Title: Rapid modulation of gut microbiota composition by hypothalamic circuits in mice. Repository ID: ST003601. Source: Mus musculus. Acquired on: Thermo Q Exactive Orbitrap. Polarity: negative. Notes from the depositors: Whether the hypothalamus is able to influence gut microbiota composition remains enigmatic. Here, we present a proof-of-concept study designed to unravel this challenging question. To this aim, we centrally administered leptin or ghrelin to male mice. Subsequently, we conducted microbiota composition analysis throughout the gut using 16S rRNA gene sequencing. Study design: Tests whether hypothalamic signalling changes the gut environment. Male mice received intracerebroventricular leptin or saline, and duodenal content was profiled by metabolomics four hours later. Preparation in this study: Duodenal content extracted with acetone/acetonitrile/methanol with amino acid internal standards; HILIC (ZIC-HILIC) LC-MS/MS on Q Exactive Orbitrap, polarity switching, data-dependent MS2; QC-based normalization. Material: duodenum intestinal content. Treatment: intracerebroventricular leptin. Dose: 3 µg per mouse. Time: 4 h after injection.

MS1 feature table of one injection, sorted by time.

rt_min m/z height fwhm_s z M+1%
1.23 383.3534 2.3e5 10 - -
1.23 355.3221 2.2e5 13 - -
1.23 118.0172 1.6e5 13 - -
1.23 109.0419 1.1e5 17 - -
1.23 435.2752 1.1e5 10 - -
1.23 233.1550 1.0e5 27 - -
1.23 63.9925 1.0e5 13 - -
1.23 129.0318 9.3e4 13 - -
1.23 156.0063 8.4e4 13 - -
1.23 555.3205 4.5e4 13 - -
1.23 168.0313 3.8e4 20 - -
1.28 271.2276 7.8e5 13 - -
1.28 210.9840 5.9e5 16 - -
1.28 218.9656 4.6e5 20 - -
1.28 124.9559 3.7e5 20 - -
1.28 140.9874 2.1e5 13 - -
1.28 191.0105 1.7e5 20 - -
1.28 215.1293 1.6e5 13 - -
1.28 450.2345 1.6e5 20 - -
1.28 369.2290 1.5e5 13 - -
1.28 126.9304 1.3e5 23 - -
1.28 280.2364 6.7e4 13 - -
1.28 146.0372 4.7e4 30 - -
1.28 62.9853 4.6e4 17 - -
1.34 143.0361 7.3e5 20 - -
1.34 283.1549 5.9e5 10 - -
1.34 285.1707 4.6e5 10 - -
1.34 137.0256 4.3e5 13 - -
1.34 235.0649 4.0e5 20 - -
1.34 134.0009 3.8e5 16 - -
1.34 159.0674 3.8e5 16 - -
1.34 201.1139 3.5e5 13 - -
1.34 385.2237 3.0e5 13 - -
1.34 387.2391 2.9e5 13 - -
1.34 61.9863 2.9e5 13 - -
1.34 79.9572 2.5e5 23 - -
1.34 113.0257 2.3e5 13 - -
1.34 175.0621 1.9e5 33 - -
1.34 145.0882 1.5e5 10 - -
1.34 149.0473 1.4e5 26 - -
1.34 91.9903 1.3e5 13 - -
1.34 211.0982 1.2e5 23 - -
1.34 157.0517 1.1e5 16 - -
1.34 239.1290 1.1e5 10 - -
1.34 347.1867 8.8e4 30 - -
1.34 334.1509 7.7e4 13 - -
1.34 381.1921 5.7e4 30 - -
1.39 133.0154 5.1e5 16 - -
1.39 144.9245 4.5e5 13 - -
1.39 160.8430 3.7e5 23 - -
1.39 71.0139 3.5e5 16 - -
1.39 349.2022 3.0e5 10 - -
1.39 94.0053 2.8e5 16 - -
1.39 100.9345 2.4e5 29 - -
1.39 395.2081 1.8e5 26 - -
1.39 135.0212 9.3e4 20 - -
1.39 136.8928 5.6e4 33 - -
1.39 72.9932 4.4e4 20 - -
1.39 122.0259 3.2e4 23 - -
1.44 145.0518 6.7e5 16 - -
1.44 214.1092 6.4e5 16 - -
1.44 389.2547 5.0e5 13 - -
1.44 134.8664 4.9e5 29 - -
1.44 405.2647 4.8e5 13 - -
1.44 173.0829 3.9e5 33 - -
1.44 195.0341 3.9e5 10 - -
1.44 293.1790 2.8e5 20 - -
1.44 136.8644 2.3e5 53 - -
1.44 165.0315 1.5e5 16 - -
1.44 241.1086 1.2e5 20 - -
1.44 299.1501 6.2e4 26 - -
1.44 136.0163 5.3e4 23 - -
1.50 144.0678 8.4e5 13 - -
1.50 178.0520 7.4e5 16 - -
1.50 216.1246 6.3e5 13 - -
1.50 277.1225 5.1e5 13 - -
1.50 349.2417 4.8e5 13 - -
1.50 467.2992 4.5e5 13 - -
1.50 142.0521 3.9e5 13 - -
1.50 243.1238 3.6e5 13 - -
1.50 183.0054 3.5e5 13 - -
1.50 237.0442 3.0e5 16 - -
1.50 162.9835 2.2e5 245 - -
1.50 363.2185 2.1e5 16 - -
1.50 391.1790 1.8e5 19 - -
1.50 126.9526 1.6e5 23 - -
1.50 122.9772 1.2e5 26 - -
1.50 110.0009 1.0e5 62 - -
1.50 79.9552 1.0e5 33 - -
1.50 369.1920 8.0e4 16 - -
1.55 359.1891 6.9e5 16 - -
1.55 372.1854 6.7e5 20 - -
1.55 393.1952 5.6e5 13 1 21
1.55 443.2567 3.5e5 23 - -
1.55 251.0595 3.2e5 13 - -
1.55 368.1540 2.9e5 23 - -
1.55 344.1541 2.1e5 16 - -
1.55 116.9085 2.0e5 13 - -
1.55 118.9054 1.5e5 43 - -
1.55 89.0483 1.4e5 26 - -
